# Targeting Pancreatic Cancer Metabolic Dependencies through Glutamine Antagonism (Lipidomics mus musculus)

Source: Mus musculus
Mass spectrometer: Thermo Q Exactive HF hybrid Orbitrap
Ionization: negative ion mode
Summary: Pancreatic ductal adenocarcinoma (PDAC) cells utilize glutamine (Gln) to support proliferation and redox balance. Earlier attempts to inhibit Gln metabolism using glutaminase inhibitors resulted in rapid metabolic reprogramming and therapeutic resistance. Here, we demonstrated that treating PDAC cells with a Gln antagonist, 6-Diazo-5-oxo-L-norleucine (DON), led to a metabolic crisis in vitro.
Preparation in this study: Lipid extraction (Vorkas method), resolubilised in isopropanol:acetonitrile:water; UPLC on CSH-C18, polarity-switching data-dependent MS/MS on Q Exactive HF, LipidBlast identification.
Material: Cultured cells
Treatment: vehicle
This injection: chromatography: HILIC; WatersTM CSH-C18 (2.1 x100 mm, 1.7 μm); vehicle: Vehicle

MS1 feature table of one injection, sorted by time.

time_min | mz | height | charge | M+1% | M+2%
10.05 | 768.481 | 1.1e4 | 1 | 48 | -
10.05 | 748.515 | 1.0e4 | 1 | 47 | -
10.07 | 736.515 | 1.1e4 | 1 | 36 | -
10.07 | 772.551 | 7.3e3 | 1 | 34 | -
10.07 | 801.550 | 7.0e3 | - | - | -
10.07 | 830.518 | 6.6e3 | 1 | 52 | -
10.09 | 721.483 | 1.0e4 | - | - | -
10.09 | 794.536 | 7.8e3 | 1 | 65 | -
10.11 | 799.551 | 1.8e4 | - | - | -
10.15 | 838.562 | 3.8e4 | 1 | 53 | 16
10.15 | 1023.543 | 9.2e3 | - | - | -
10.20 | 784.515 | 2.7e4 | 1 | 41 | -
10.20 | 941.539 | 2.5e4 | 1 | 56 | 20
10.20 | 818.497 | 1.5e4 | 1 | 45 | -
10.22 | 991.555 | 2.1e4 | 1 | 57 | 21
10.22 | 1073.558 | 8.3e3 | 1 | 48 | 23
10.22 | 917.494 | 7.0e3 | 1 | 58 | -
10.24 | 761.583 | 2.8e4 | 1 | 39 | 14
10.24 | 845.556 | 2.4e4 | 1 | 47 | 16
10.24 | 759.520 | 1.2e4 | - | - | -
10.24 | 944.514 | 6.7e3 | - | - | -
10.28 | 708.519 | 2.1e4 | 1 | 42 | -
10.28 | 873.551 | 1.2e4 | 1 | 50 | 16
10.31 | 848.583 | 9.4e3 | 1 | 50 | -
10.31 | 790.523 | 8.8e3 | - | - | -
10.31 | 804.539 | 8.5e3 | 1 | 63 | -
10.33 | 792.577 | 1.4e4 | 1 | 40 | -
10.33 | 762.509 | 1.2e4 | 1 | 46 | -
10.33 | 718.483 | 8.4e3 | 1 | 57 | -
10.33 | 773.583 | 6.6e3 | 1 | 41 | -
10.35 | 809.520 | 1.4e4 | 1 | 76 | -
10.35 | 393.294 | 6.2e3 | - | - | -
10.37 | 732.520 | 6.5e3 | - | - | -
10.39 | 847.536 | 8.1e3 | 1 | 67 | -
10.39 | 755.525 | 6.6e3 | 1 | 47 | -
10.41 | 912.571 | 2.0e4 | 1 | 29 | -
10.41 | 844.534 | 1.3e4 | 1 | 48 | 16
10.41 | 858.550 | 1.3e4 | 1 | 34 | -
10.41 | 746.536 | 1.1e4 | 1 | 50 | -
10.41 | 752.501 | 7.7e3 | 1 | 40 | -
10.44 | 967.555 | 3.4e4 | 1 | 55 | 18
10.44 | 864.577 | 3.1e4 | 1 | 59 | 22
10.44 | 762.530 | 2.9e4 | 1 | 43 | -
10.44 | 1049.558 | 1.1e4 | 1 | 56 | -
10.44 | 943.510 | 8.7e3 | - | - | -
10.44 | 970.530 | 7.8e3 | 1 | 47 | -
10.44 | 779.521 | 6.4e3 | 1 | 47 | -
10.44 | 926.537 | 6.2e3 | - | - | -
10.46 | 816.568 | 1.1e4 | 1 | 26 | -
10.46 | 516.984 | 7.0e3 | - | - | -
10.46 | 1005.501 | 6.5e3 | 1 | 84 | 40
10.48 | 856.512 | 4.3e4 | 1 | 48 | 10
10.48 | 938.516 | 1.5e4 | 1 | 61 | -
10.48 | 857.556 | 1.4e4 | - | - | -
10.48 | 687.481 | 1.2e4 | 1 | 28 | -
10.48 | 761.583 | 1.1e4 | 1 | 73 | -
10.48 | 919.508 | 7.4e3 | - | - | -
10.48 | 914.471 | 7.0e3 | 1 | 56 | -
10.48 | 892.490 | 6.5e3 | - | - | -
10.50 | 941.490 | 7.5e3 | 1 | 38 | -
10.50 | 801.550 | 6.7e3 | - | - | -
10.52 | 553.875 | 1.1e4 | - | - | -
10.57 | 869.557 | 2.1e4 | 1 | 56 | -
10.59 | 818.594 | 7.0e3 | 1 | 48 | -
10.65 | 999.542 | 2.9e4 | 1 | 47 | -
10.65 | 826.562 | 1.1e4 | 1 | 41 | -
10.65 | 1081.545 | 9.9e3 | 1 | 48 | -
10.65 | 744.499 | 7.2e3 | 1 | 49 | -
10.67 | 873.551 | 3.0e4 | 1 | 53 | 20
10.67 | 893.494 | 2.6e4 | 1 | 39 | 28
10.67 | 734.536 | 2.1e4 | 1 | 49 | 14
10.67 | 903.523 | 1.6e4 | 1 | 56 | -
10.67 | 985.526 | 1.5e4 | 1 | 62 | 22
10.67 | 830.555 | 1.3e4 | 1 | 45 | -
10.67 | 955.485 | 1.1e4 | 1 | 52 | -
10.67 | 1067.529 | 1.1e4 | 1 | 55 | 22
10.67 | 697.483 | 1.0e4 | - | - | -
10.67 | 933.504 | 9.3e3 | 1 | 38 | -
10.67 | 975.498 | 8.4e3 | 1 | 54 | 40
10.67 | 993.525 | 6.4e3 | 1 | 47 | -
10.70 | 920.514 | 2.2e4 | - | - | -
10.70 | 772.551 | 1.2e4 | 1 | 45 | -
10.70 | 816.539 | 1.2e4 | 1 | 61 | -
10.70 | 978.471 | 6.6e3 | 1 | 37 | 35
10.72 | 840.577 | 3.3e4 | 1 | 52 | 16
10.72 | 724.507 | 6.7e3 | - | - | -
10.72 | 977.468 | 6.5e3 | - | - | -
10.74 | 845.556 | 2.4e4 | 1 | 51 | 13
10.74 | 705.487 | 1.3e4 | 1 | 38 | -
10.74 | 792.577 | 6.9e3 | 1 | 58 | -
10.76 | 870.549 | 1.0e4 | 1 | 53 | -
10.76 | 884.565 | 9.2e3 | - | - | -
10.78 | 712.494 | 1.9e4 | 1 | 49 | -
10.83 | 798.567 | 4.3e4 | 1 | 46 | 14
10.83 | 720.499 | 2.7e4 | 1 | 47 | 14
10.83 | 1004.487 | 6.6e3 | - | - | -
10.83 | 784.551 | 6.3e3 | 1 | 54 | -
10.85 | 736.494 | 1.7e4 | 1 | 49 | -
10.87 | 847.536 | 8.5e3 | 1 | 34 | -
10.93 | 1049.557 | 5.4e4 | 1 | 58 | 16
10.93 | 970.529 | 4.4e4 | 1 | 47 | 13
10.93 | 943.512 | 3.9e4 | 1 | 52 | 42
10.93 | 1035.542 | 3.3e4 | 1 | 45 | 16
10.93 | 953.538 | 2.6e4 | 1 | 58 | 15
10.93 | 508.349 | 2.4e4 | 1 | 27 | -
10.93 | 981.501 | 2.2e4 | 1 | 41 | -
10.93 | 1117.544 | 2.2e4 | 1 | 58 | -
10.93 | 1025.515 | 1.7e4 | 1 | 41 | 33
10.93 | 1131.560 | 1.7e4 | 1 | 75 | -
10.93 | 1107.560 | 1.3e4 | 1 | 64 | -
10.93 | 852.578 | 1.3e4 | 1 | 70 | -
10.93 | 1028.533 | 1.3e4 | 1 | 31 | -
10.93 | 886.017 | 1.3e4 | - | - | -
10.93 | 1101.544 | 8.4e3 | 1 | 34 | 50
10.93 | 1125.543 | 8.4e3 | 1 | 59 | -
10.93 | 1199.547 | 8.1e3 | - | - | -
10.96 | 871.572 | 5.2e4 | 1 | 52 | 17
10.96 | 1025.557 | 4.6e4 | 1 | 60 | 20
10.96 | 919.510 | 3.4e4 | - | - | -
10.96 | 749.582 | 3.1e4 | 1 | 37 | -
10.96 | 946.529 | 3.0e4 | 1 | 57 | 20
10.96 | 761.582 | 2.9e4 | 1 | 45 | -
10.96 | 1011.542 | 2.6e4 | 1 | 52 | 17
10.96 | 929.538 | 2.0e4 | 1 | 62 | 20
10.96 | 1005.501 | 1.9e4 | 1 | 47 | -
10.96 | 1093.545 | 1.9e4 | 1 | 37 | 21
10.96 | 959.519 | 1.5e4 | 1 | 61 | -
10.96 | 983.520 | 1.4e4 | 1 | 72 | -
10.96 | 921.508 | 1.3e4 | 1 | 48 | -
10.96 | 1001.513 | 1.3e4 | 1 | 78 | 29
10.96 | 1043.540 | 1.3e4 | 1 | 45 | -
10.96 | 1019.541 | 1.2e4 | 1 | 43 | -
10.96 | 629.475 | 1.1e4 | 1 | 42 | -
10.96 | 1052.532 | 1.1e4 | 1 | 54 | -
10.96 | 676.392 | 9.6e3 | - | - | -
10.96 | 1027.482 | 9.5e3 | 1 | 103 | 37
10.96 | 856.570 | 8.8e3 | - | - | -
10.96 | 393.295 | 7.8e3 | - | - | -
10.96 | 483.328 | 7.6e3 | - | - | -
10.96 | 1003.484 | 7.5e3 | - | - | -
10.96 | 561.303 | 7.5e3 | - | - | -
10.96 | 1175.547 | 7.2e3 | 1 | 64 | -
10.96 | 439.284 | 7.2e3 | - | - | -
10.96 | 545.385 | 6.6e3 | - | - | -
10.98 | 472.240 | 1.4e4 | 1 | 20 | -
10.98 | 842.553 | 8.9e3 | 1 | 35 | -
10.98 | 583.469 | 6.2e3 | - | - | -
11.00 | 814.562 | 5.2e4 | 1 | 54 | 17
11.00 | 857.556 | 2.0e4 | 1 | 52 | 19
11.00 | 818.474 | 1.7e4 | 1 | 48 | 35
11.00 | 837.542 | 1.6e4 | - | - | -
11.00 | 858.482 | 1.4e4 | 1 | 50 | -
11.00 | 800.546 | 9.1e3 | - | - | -
11.00 | 833.556 | 9.1e3 | 1 | 49 | -
11.00 | 686.477 | 6.7e3 | 1 | 57 | -
11.00 | 924.428 | 6.3e3 | 1 | 77 | -
11.02 | 864.500 | 4.5e4 | 1 | 44 | 12
11.02 | 845.492 | 1.8e4 | 1 | 41 | -
11.02 | 867.474 | 1.7e4 | 1 | 53 | -
11.02 | 553.875 | 1.6e4 | - | - | -
11.02 | 946.504 | 1.4e4 | 1 | 42 | -
11.02 | 993.570 | 1.2e4 | 1 | 56 | -
11.02 | 902.446 | 1.2e4 | 1 | 52 | -
11.02 | 850.484 | 9.7e3 | 1 | 57 | -
11.02 | 932.487 | 9.7e3 | - | - | -
11.02 | 1014.490 | 6.5e3 | - | - | -
11.02 | 747.539 | 6.4e3 | - | - | -
11.04 | 721.504 | 3.9e4 | 1 | 39 | 13
11.04 | 840.455 | 1.8e4 | 1 | 45 | 34
11.04 | 880.464 | 1.2e4 | 1 | 37 | -
11.06 | 788.541 | 4.6e4 | 1 | 48 | 14
11.09 | 605.456 | 1.2e4 | 1 | 40 | -
11.09 | 659.467 | 8.5e3 | 1 | 33 | -
11.11 | 824.583 | 3.2e4 | 1 | 48 | 15
11.11 | 764.546 | 1.5e4 | 1 | 41 | -
11.11 | 746.515 | 1.1e4 | - | - | -
11.11 | 871.509 | 1.0e4 | - | - | -
11.11 | 876.500 | 6.4e3 | - | - | -
11.13 | 808.512 | 4.4e4 | 1 | 52 | -
11.13 | 890.515 | 1.8e4 | 1 | 54 | 21
11.13 | 899.567 | 9.9e3 | 1 | 59 | -
11.13 | 893.491 | 9.8e3 | - | - | -
11.13 | 844.489 | 7.9e3 | - | - | -
11.13 | 776.591 | 6.2e3 | 1 | 70 | -
11.15 | 762.507 | 2.8e4 | 1 | 52 | 13
11.15 | 866.471 | 8.9e3 | - | - | -
11.17 | 694.483 | 1.6e4 | 1 | 47 | -
11.19 | 835.536 | 5.9e4 | - | - | -
11.22 | 911.526 | 1.2e4 | - | - | -
11.22 | 805.478 | 9.8e3 | - | - | -
11.22 | 613.480 | 6.3e3 | 1 | 42 | -
11.24 | 832.513 | 5.4e4 | 1 | 42 | 10
11.24 | 914.517 | 1.8e4 | 1 | 53 | -
11.24 | 895.509 | 7.4e3 | 1 | 58 | -
11.24 | 917.494 | 7.4e3 | 1 | 53 | -
11.24 | 868.491 | 6.6e3 | 1 | 80 | -
11.26 | 712.493 | 2.1e4 | 1 | 40 | -
11.26 | 897.511 | 9.8e3 | 1 | 37 | -
11.26 | 850.597 | 8.5e3 | 1 | 50 | -
11.26 | 890.474 | 7.5e3 | 1 | 41 | 37
11.26 | 789.539 | 6.3e3 | - | - | -
11.30 | 840.577 | 4.0e4 | 1 | 58 | 15
11.30 | 815.566 | 2.6e4 | - | - | -
11.30 | 760.550 | 1.1e4 | - | - | -
11.30 | 826.561 | 6.8e3 | - | - | -
11.33 | 850.559 | 1.1e4 | - | - | -
11.33 | 932.565 | 6.7e3 | - | - | -
11.35 | 858.528 | 2.4e4 | 1 | 44 | -
11.35 | 822.566 | 2.4e4 | 1 | 67 | -
11.35 | 746.535 | 1.9e4 | - | - | -
11.35 | 1143.567 | 6.3e3 | - | - | -
11.37 | 863.557 | 6.6e4 | - | - | -
11.37 | 814.561 | 6.5e4 | - | - | -
11.37 | 965.545 | 1.3e4 | 1 | 42 | -
11.37 | 859.558 | 1.1e4 | - | - | -
11.37 | 815.507 | 1.1e4 | - | - | -
11.37 | 832.496 | 1.0e4 | - | - | -
11.37 | 564.344 | 9.3e3 | - | - | -
11.37 | 927.569 | 8.5e3 | - | - | -
11.37 | 1525.081 | 8.2e3 | - | - | -
11.37 | 685.482 | 8.1e3 | - | - | -
11.37 | 1450.084 | 7.2e3 | - | - | -
11.37 | 793.571 | 7.0e3 | - | - | -
11.37 | 882.548 | 7.0e3 | - | - | -
11.37 | 801.550 | 6.8e3 | - | - | -
11.40 | 897.557 | 6.5e4 | 1 | 54 | 20
11.40 | 815.552 | 6.0e4 | 1 | 39 | 9
11.40 | 1464.150 | 4.3e4 | 1 | 97 | 55
11.40 | 553.875 | 4.1e4 | - | - | -
11.40 | 979.560 | 4.0e4 | 1 | 55 | 14
11.40 | 919.572 | 3.3e4 | 1 | 58 | -
11.40 | 805.525 | 3.0e4 | 1 | 41 | 29
11.40 | 761.200 | 2.9e4 | 1 | 47 | -
11.40 | 887.530 | 2.6e4 | 1 | 54 | 39
11.40 | 1007.592 | 2.5e4 | 1 | 50 | -
11.40 | 903.514 | 2.4e4 | 1 | 80 | -
11.40 | 615.539 | 1.9e4 | 1 | 36 | -
11.40 | 468.315 | 1.9e4 | - | - | -
11.40 | 440.284 | 1.9e4 | 1 | 34 | -
11.40 | 761.217 | 1.8e4 | - | - | -
11.40 | 587.508 | 1.8e4 | 1 | 59 | -
11.40 | 905.555 | 1.8e4 | 1 | 41 | -
11.40 | 1546.152 | 1.8e4 | 1 | 110 | -
11.40 | 1450.133 | 1.8e4 | 1 | 106 | 34
11.40 | 969.532 | 1.7e4 | 1 | 51 | 30
11.40 | 1075.579 | 1.6e4 | 1 | 44 | -
11.40 | 777.577 | 1.6e4 | - | - | -
11.40 | 832.545 | 1.6e4 | 1 | 61 | -
11.40 | 819.497 | 1.6e4 | - | - | -
11.40 | 1532.136 | 1.5e4 | 1 | 113 | 51
11.40 | 957.802 | 1.3e4 | 1 | 78 | -
11.40 | 1039.804 | 1.2e4 | 1 | 40 | -
11.40 | 1440.104 | 1.1e4 | 1 | 79 | 98
11.40 | 985.833 | 1.1e4 | 1 | 72 | -
11.40 | 1069.562 | 1.0e4 | 1 | 76 | -
11.40 | 1614.139 | 8.7e3 | 1 | 112 | -
11.40 | 879.470 | 8.5e3 | 1 | 80 | -
11.40 | 698.475 | 8.4e3 | 1 | 52 | -
11.40 | 1055.546 | 7.9e3 | - | - | -
11.40 | 769.548 | 7.5e3 | - | - | -
11.40 | 797.494 | 7.3e3 | - | - | -
11.40 | 484.213 | 7.1e3 | - | - | -
11.40 | 453.304 | 6.9e3 | - | - | -
11.40 | 823.596 | 6.4e3 | - | - | -
11.40 | 845.542 | 6.4e3 | - | - | -
11.40 | 831.551 | 6.3e3 | - | - | -
11.40 | 927.545 | 6.3e3 | - | - | -
11.40 | 701.595 | 6.2e3 | - | - | -
11.42 | 993.576 | 4.6e4 | 1 | 70 | 14
11.42 | 821.511 | 3.9e4 | - | - | -
11.42 | 822.515 | 3.9e4 | - | - | -
11.42 | 631.471 | 2.7e4 | 1 | 47 | -
11.42 | 928.564 | 2.2e4 | - | - | -
11.42 | 1001.575 | 1.7e4 | 1 | 40 | -
11.42 | 987.559 | 1.7e4 | 1 | 68 | -
11.42 | 795.495 | 1.5e4 | - | - | -
11.42 | 407.283 | 1.5e4 | - | - | -
11.42 | 849.553 | 1.4e4 | - | - | -
11.42 | 1010.567 | 1.4e4 | - | - | -
11.42 | 760.584 | 1.3e4 | - | - | -
11.42 | 903.593 | 1.2e4 | 1 | 50 | -
11.42 | 783.563 | 1.2e4 | - | - | -
11.42 | 983.547 | 1.1e4 | - | - | -
11.42 | 884.506 | 1.1e4 | 1 | 38 | -
11.42 | 658.400 | 1.0e4 | - | - | -
11.42 | 979.749 | 9.5e3 | 1 | 44 | -
11.42 | 973.544 | 9.2e3 | - | - | -
11.42 | 447.064 | 9.0e3 | - | - | -
11.42 | 1047.548 | 9.0e3 | 1 | 49 | -
11.42 | 828.577 | 8.9e3 | - | - | -
11.42 | 776.571 | 8.6e3 | - | - | -
11.42 | 734.535 | 8.5e3 | - | - | -
11.42 | 883.543 | 8.4e3 | - | - | -
11.42 | 1051.534 | 8.3e3 | - | - | -
11.42 | 616.472 | 8.2e3 | - | - | -
11.42 | 955.516 | 7.9e3 | - | - | -
11.42 | 1089.594 | 7.8e3 | 1 | 47 | -
11.42 | 1467.118 | 7.8e3 | 1 | 90 | -
11.42 | 906.512 | 7.7e3 | - | - | -
11.42 | 904.544 | 6.5e3 | - | - | -
11.44 | 901.544 | 3.3e4 | 1 | 39 | 21
11.44 | 1061.563 | 1.5e4 | 1 | 72 | -
11.44 | 450.316 | 1.3e4 | - | - | -
11.44 | 393.294 | 1.2e4 | - | - | -
11.44 | 738.510 | 1.1e4 | - | - | -
11.44 | 857.487 | 9.5e3 | 1 | 42 | -
11.44 | 986.520 | 8.9e3 | - | - | -
11.44 | 985.517 | 8.5e3 | - | - | -
11.44 | 877.500 | 7.4e3 | - | - | -
11.44 | 351.145 | 6.9e3 | - | - | -
11.44 | 941.562 | 6.9e3 | - | - | -
11.46 | 748.551 | 1.7e4 | - | - | -
11.46 | 876.579 | 7.2e3 | - | - | -
11.48 | 919.510 | 6.5e3 | - | - | -
11.50 | 943.554 | 3.1e4 | 1 | 52 | 19
11.50 | 864.559 | 1.2e4 | 1 | 46 | -
11.50 | 1025.557 | 1.1e4 | 1 | 58 | -
11.50 | 864.500 | 7.9e3 | 1 | 71 | -
11.53 | 373.011 | 3.6e4 | 1 | 11 | -
11.53 | 419.320 | 3.5e4 | 1 | 23 | 30
11.53 | 761.519 | 3.5e4 | 1 | 27 | -
11.53 | 366.993 | 2.3e4 | - | - | -
11.53 | 448.997 | 2.1e4 | 1 | 14 | -
11.53 | 782.496 | 1.8e4 | 1 | 52 | -
11.53 | 700.493 | 1.7e4 | 1 | 32 | -
11.53 | 855.538 | 1.7e4 | 1 | 47 | -
11.53 | 672.416 | 1.6e4 | 1 | 49 | -
11.53 | 417.322 | 1.4e4 | 1 | 29 | -
11.53 | 469.266 | 1.1e4 | - | - | -
11.53 | 720.498 | 1.1e4 | 1 | 47 | -
11.53 | 561.304 | 1.1e4 | - | - | -
11.53 | 577.415 | 1.1e4 | - | - | -
11.53 | 420.965 | 8.9e3 | 3 | 115 | -
11.53 | 378.153 | 8.7e3 | - | - | -
11.53 | 447.345 | 8.3e3 | - | - | -
11.53 | 630.369 | 8.2e3 | - | - | -
11.53 | 408.982 | 8.1e3 | - | - | -
11.53 | 405.304 | 7.4e3 | - | - | -
11.53 | 459.327 | 7.3e3 | - | - | -
11.53 | 430.969 | 7.1e3 | - | - | -
11.55 | 767.520 | 6.3e4 | 1 | 48 | 12
11.55 | 352.213 | 5.8e4 | 1 | 20 | -
11.55 | 449.312 | 5.6e4 | - | - | -
11.55 | 358.151 | 3.9e4 | 1 | 15 | -
11.55 | 641.446 | 2.6e4 | 1 | 39 | -
11.55 | 472.240 | 2.5e4 | 1 | 19 | -
11.55 | 445.354 | 2.5e4 | 1 | 28 | -
11.55 | 394.148 | 2.4e4 | 1 | 24 | 26
11.55 | 409.245 | 2.3e4 | - | - | -
11.55 | 445.222 | 2.2e4 | - | - | -
11.55 | 440.998 | 2.0e4 | - | - | -
11.55 | 434.981 | 1.9e4 | - | - | -
11.55 | 455.251 | 1.7e4 | - | - | -
11.55 | 387.026 | 1.7e4 | - | - | -
11.55 | 982.525 | 1.5e4 | 1 | 46 | -
11.55 | 403.307 | 1.5e4 | - | - | -
11.55 | 646.482 | 1.4e4 | 1 | 33 | -
11.55 | 364.951 | 1.3e4 | - | - | -
11.55 | 352.978 | 1.1e4 | - | - | -
11.55 | 906.478 | 1.1e4 | 1 | 87 | -
11.55 | 890.492 | 1.1e4 | 1 | 51 | -
11.55 | 501.243 | 9.7e3 | - | - | -
11.55 | 695.313 | 9.7e3 | 1 | 43 | -
11.55 | 447.218 | 9.5e3 | - | - | -
11.55 | 922.535 | 8.9e3 | - | - | -
11.55 | 358.935 | 8.7e3 | - | - | -
11.55 | 920.633 | 8.7e3 | 1 | 42 | -
11.55 | 516.984 | 8.1e3 | - | - | -
11.55 | 848.529 | 7.9e3 | - | - | -
11.55 | 515.258 | 7.9e3 | - | - | -
11.55 | 544.313 | 7.4e3 | - | - | -
11.55 | 835.509 | 7.2e3 | - | - | -
11.55 | 905.516 | 7.0e3 | - | - | -
11.55 | 412.217 | 6.9e3 | - | - | -
11.55 | 824.474 | 6.6e3 | - | - | -
11.55 | 498.308 | 6.5e3 | - | - | -
11.57 | 914.537 | 5.3e4 | 1 | 52 | 12
11.57 | 928.552 | 3.7e4 | 1 | 45 | 13
11.57 | 802.491 | 3.1e4 | 1 | 42 | -
11.57 | 849.524 | 2.3e4 | 1 | 54 | -
11.57 | 494.222 | 2.0e4 | 1 | 48 | -
11.57 | 996.541 | 2.0e4 | 1 | 55 | -
11.57 | 690.509 | 1.9e4 | 1 | 43 | -
11.57 | 900.521 | 1.8e4 | 1 | 47 | -
11.57 | 823.508 | 1.7e4 | 1 | 51 | 31
11.57 | 818.517 | 1.5e4 | 1 | 45 | -
11.57 | 455.014 | 1.4e4 | - | - | -
11.57 | 825.479 | 1.3e4 | 1 | 47 | -
11.57 | 350.936 | 1.1e4 | - | - | -
11.57 | 523.001 | 9.7e3 | - | - | -
11.57 | 931.529 | 9.5e3 | - | - | -
11.57 | 739.444 | 9.5e3 | - | - | -
11.57 | 612.395 | 9.4e3 | 1 | 49 | -
11.57 | 371.066 | 9.0e3 | - | - | -
11.57 | 351.181 | 8.4e3 | - | - | -
11.57 | 1064.528 | 8.3e3 | - | - | -
11.57 | 772.551 | 8.0e3 | - | - | -
11.57 | 798.460 | 8.0e3 | - | - | -
11.57 | 990.523 | 7.9e3 | - | - | -
11.57 | 351.084 | 7.9e3 | - | - | -
